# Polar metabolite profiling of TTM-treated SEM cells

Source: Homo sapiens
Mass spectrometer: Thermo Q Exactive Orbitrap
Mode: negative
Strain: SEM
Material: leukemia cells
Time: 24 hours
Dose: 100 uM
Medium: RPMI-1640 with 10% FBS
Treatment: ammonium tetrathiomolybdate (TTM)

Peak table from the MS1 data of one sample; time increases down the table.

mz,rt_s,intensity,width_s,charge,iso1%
196.903,847,3.3e5,64,-,-
289.020,852,1.9e6,44,-,-
317.015,852,7.4e5,26,1,13
347.025,852,7.1e5,110,1,19
329.051,852,6.9e5,30,1,15
367.972,852,4.2e5,19,-,-
413.035,852,2.3e5,95,-,-
227.019,853,9.1e5,38,-,-
332.025,853,2.2e5,72,-,-
208.025,853,1.9e5,169,-,-
213.004,855,6.9e5,26,-,-
333.009,858,2.0e5,40,-,-
241.035,861,4.1e5,22,-,-
329.015,863,3.3e5,102,-,-
112.937,863,2.9e5,46,-,-
174.107,863,2.3e5,24,-,-
170.009,864,3.8e5,19,-,-
275.051,864,2.0e5,18,-,-
155.000,865,2.5e5,35,-,-
302.015,866,2.3e6,15,1,12
173.104,867,3.3e6,26,-,-
116.928,867,3.1e6,76,-,-
196.976,867,1.7e6,13,1,5
213.999,867,8.5e5,14,1,12
251.015,867,7.5e5,146,-,-
131.082,867,5.5e5,25,-,-
183.112,868,1.3e6,26,-,-
195.905,868,1.1e6,64,-,-
192.911,868,3.8e5,67,-,-
375.020,872,2.9e5,34,-,-
274.880,873,1.9e5,72,-,-
210.972,877,1.8e6,11,-,-
275.004,877,1.2e6,20,-,-
305.015,877,5.3e5,94,-,-
239.003,877,2.6e5,99,-,-
226.983,877,2.5e5,14,-,-
287.953,879,4.8e5,7,-,-
109.040,879,4.0e5,5,-,-
270.938,879,3.7e5,6,-,-
155.000,879,2.2e5,8,-,-
